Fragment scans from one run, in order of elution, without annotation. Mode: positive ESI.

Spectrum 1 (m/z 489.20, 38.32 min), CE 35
201.05; 2
313.21; 100
314.26; 16
361.24; 3
377.14; 3

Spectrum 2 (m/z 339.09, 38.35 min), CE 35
144.91; 4
159.07; 5
162.89; 25
177.03; 5
225.23; 2
284.75; 3
297.08; 12
299.17; 4
302.93; 9
320.73; 100

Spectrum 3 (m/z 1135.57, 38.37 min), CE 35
407.40; 9
413.43; 7
425.31; 13
435.38; 5
441.30; 6
453.36; 73
471.11; 97
488.94; 11
581.23; 6
599.24; 15
611.19; 9
615.28; 43
617.00; 12
629.19; 28
633.14; 59
634.95; 11
647.16; 11
651.13; 13
743.03; 6
791.09; 12
796.96; 24
809.03; 9
810.52; 7
826.90; 11
954.85; 7
972.74; 6
988.33; 7
988.96; 100

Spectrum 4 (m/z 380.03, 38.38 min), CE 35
310.02; 26
311.00; 45
311.97; 100
312.93; 13

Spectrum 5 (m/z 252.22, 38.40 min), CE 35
174.12; 3
175.11; 4
206.38; 24
207.06; 100
208.11; 11
211.07; 6
228.93; 2
234.09; 2
235.12; 2

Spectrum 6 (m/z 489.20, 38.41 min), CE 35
313.16; 100
314.16; 16
377.08; 4

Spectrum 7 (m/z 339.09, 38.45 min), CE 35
145.02; 8
159.03; 7
162.88; 31
176.82; 7
179.11; 3
180.14; 4
197.13; 8
198.13; 8
215.10; 8
216.13; 9
230.28; 4
231.18; 4
249.03; 3
249.81; 9
274.14; 3
275.29; 4
297.12; 37
298.14; 7
299.20; 12
302.23; 6
302.97; 13
314.90; 3
317.26; 4
318.21; 10
319.37; 8
320.32; 63
320.95; 100
322.03; 6

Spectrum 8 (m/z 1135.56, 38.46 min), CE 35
407.25; 9
425.23; 10
435.40; 16
441.30; 5
453.31; 88
471.14; 100
489.20; 13
581.21; 5
599.23; 7
611.26; 12
615.23; 38
617.16; 10
629.27; 24
633.03; 47
635.03; 11
646.82; 16
650.73; 14
664.75; 5
761.09; 6
779.14; 10
790.87; 9
796.92; 23
808.86; 16
827.21; 8
955.02; 7
972.97; 10
988.53; 8
989.19; 81

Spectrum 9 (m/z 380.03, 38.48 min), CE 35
309.93; 16
310.94; 42
311.92; 100
312.92; 12

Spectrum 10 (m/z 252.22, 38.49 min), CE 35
122.23; 3
174.20; 2
175.16; 5
206.31; 21
207.10; 100
208.19; 8
211.05; 6
234.07; 2
235.07; 3

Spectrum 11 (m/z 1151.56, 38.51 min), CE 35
453.32; 59
471.09; 59
583.06; 28
615.38; 25
629.27; 42
632.82; 56
665.03; 57
673.36; 23
683.11; 31
719.42; 34
810.95; 62
826.59; 55
830.05; 33
835.23; 46
957.38; 28
971.52; 34
989.16; 94
1064.69; 37
1075.59; 27
1081.48; 27
1088.23; 36
1104.33; 100
1105.38; 54
1109.20; 23
1116.40; 30
1117.15; 33
1121.77; 28
1132.18; 50

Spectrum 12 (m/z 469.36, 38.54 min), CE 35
235.18; 10
253.25; 7
270.93; 100
272.13; 10
289.25; 6
291.16; 7
295.26; 6
305.09; 4
306.17; 12
307.26; 7
381.19; 5
397.01; 7
398.07; 5
414.47; 5
424.43; 5
426.72; 4
433.07; 12
438.10; 62
447.45; 9
449.00; 7
450.13; 14
451.11; 21
452.17; 14
453.15; 5
455.12; 4
458.75; 9
459.83; 5
460.81; 5

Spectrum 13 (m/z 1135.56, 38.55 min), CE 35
435.27; 12
441.27; 7
453.31; 67
471.18; 100
488.54; 9
581.11; 14
599.33; 8
603.26; 9
615.19; 30
616.80; 12
629.26; 15
633.17; 48
635.08; 14
647.06; 15
650.80; 16
664.86; 6
760.75; 7
773.22; 11
778.86; 9
791.34; 16
797.00; 48
808.79; 21
827.13; 22
952.95; 6
954.38; 9
970.59; 11
972.82; 18
988.87; 64

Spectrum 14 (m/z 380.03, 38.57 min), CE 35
310.00; 17
311.01; 42
311.99; 100
312.97; 12

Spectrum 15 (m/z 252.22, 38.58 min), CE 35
172.89; 2
174.13; 3
175.03; 5
195.16; 2
206.35; 12
207.12; 100
208.22; 11
211.14; 8
212.17; 2
234.23; 2

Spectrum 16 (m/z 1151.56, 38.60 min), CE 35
453.27; 25
471.21; 63
582.91; 38
611.36; 18
629.39; 19
632.82; 33
666.04; 19
809.55; 17
810.73; 18
812.44; 21
843.24; 23
988.13; 28
989.17; 100
990.03; 54
991.09; 28
1005.19; 20
1006.07; 22
1098.80; 19
1103.43; 27
1104.50; 63
1105.64; 32
1106.52; 18
1121.34; 49
1121.95; 25
1131.15; 34
1132.18; 18
1134.45; 37
1135.46; 31

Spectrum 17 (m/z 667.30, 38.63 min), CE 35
337.18; 5
401.09; 2
452.24; 16
453.28; 4
478.03; 13
479.13; 3
496.00; 10
510.10; 82
511.09; 24
575.12; 4
591.23; 4
599.19; 3
607.23; 4
617.18; 7
618.26; 2
631.10; 8
632.05; 3
635.22; 100
636.32; 36
649.15; 4
650.19; 3

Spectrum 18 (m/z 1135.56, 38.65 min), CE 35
435.27; 19
441.15; 11
453.23; 100
471.16; 79
489.32; 13
599.14; 12
611.05; 15
615.28; 39
629.06; 37
633.15; 61
646.80; 31
650.97; 21
779.15; 13
791.20; 37
796.94; 34
808.67; 20
826.64; 13
827.25; 17
955.20; 17
970.62; 15
972.94; 19
973.73; 16
988.72; 22
989.36; 31
1079.66; 41
1116.39; 23
1117.44; 12
1119.81; 21

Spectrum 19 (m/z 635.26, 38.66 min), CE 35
193.27; 3
211.25; 27
311.13; 3
397.09; 2
423.19; 9
440.92; 6
452.40; 4
453.31; 6
457.26; 2
458.89; 100
459.97; 2
479.22; 3
493.45; 3
589.21; 2
591.19; 3
615.14; 3
616.10; 5
617.01; 6
618.17; 5

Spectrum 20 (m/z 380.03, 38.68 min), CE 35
309.95; 19
310.93; 43
311.91; 100
312.88; 14

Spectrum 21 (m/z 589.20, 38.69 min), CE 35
175.23; 4
229.12; 4
241.12; 4
279.23; 6
291.27; 6
311.14; 43
312.18; 4
323.14; 56
324.14; 7
325.17; 3
335.26; 10
341.15; 8
347.22; 5
353.17; 3
365.15; 8
377.15; 6
401.22; 9
417.09; 6
419.28; 7
434.94; 3
505.12; 11
523.09; 27
523.95; 4
541.03; 25
542.17; 4
559.06; 100
560.20; 9
571.19; 4

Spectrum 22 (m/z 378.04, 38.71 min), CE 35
307.96; 6
309.12; 22
309.93; 100
310.91; 13

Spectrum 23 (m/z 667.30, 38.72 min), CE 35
337.22; 3
452.20; 13
453.24; 4
478.04; 11
479.09; 3
495.95; 9
510.10; 76
511.12; 18
575.21; 2
591.10; 3
599.09; 3
607.13; 3
617.21; 7
618.27; 3
631.17; 5
635.19; 100
636.29; 30
649.14; 4

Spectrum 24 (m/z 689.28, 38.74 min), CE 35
474.20; 2
613.23; 3
657.22; 100
658.22; 36

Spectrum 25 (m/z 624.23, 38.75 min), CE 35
311.07; 9
323.08; 7
325.37; 3
340.91; 4
505.07; 2
523.06; 10
541.04; 14
542.13; 3
559.00; 76
560.05; 9
588.90; 100
589.98; 11

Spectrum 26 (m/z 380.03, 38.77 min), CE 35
309.95; 15
310.92; 42
311.93; 100
312.99; 14

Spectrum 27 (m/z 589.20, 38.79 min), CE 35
229.10; 2
241.13; 2
279.13; 3
291.30; 3
311.15; 30
312.25; 2
323.16; 29
325.18; 4
335.15; 7
340.97; 4
347.18; 5
353.22; 2
365.05; 3
377.15; 6
401.15; 8
417.21; 3
419.11; 4
435.09; 3
505.08; 9
523.08; 21
541.03; 24
559.03; 100
560.14; 4

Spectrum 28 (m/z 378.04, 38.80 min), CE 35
307.97; 5
309.11; 19
309.92; 100
310.89; 12

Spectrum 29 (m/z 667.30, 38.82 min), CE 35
337.13; 3
452.19; 13
453.17; 5
478.01; 8
479.11; 4
495.97; 8
510.09; 69
511.12; 16
591.20; 2
599.23; 4
607.21; 4
617.15; 6
618.01; 3
631.20; 5
632.17; 2
635.24; 100
636.23; 27
649.06; 3

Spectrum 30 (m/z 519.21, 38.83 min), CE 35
205.18; 2
209.23; 4
215.29; 4
233.07; 11
251.13; 17
269.20; 3
307.11; 6
325.18; 58
343.02; 100
344.13; 3
367.20; 6
385.20; 3
427.16; 9
465.21; 2
483.08; 13
501.05; 64

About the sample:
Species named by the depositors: Lotus japonicus
Acquired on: LTQ-FT (Thermo Fisher Scientific)
This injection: ecotype: B-129; tissue: stem; organism: Lotus japonicus
Data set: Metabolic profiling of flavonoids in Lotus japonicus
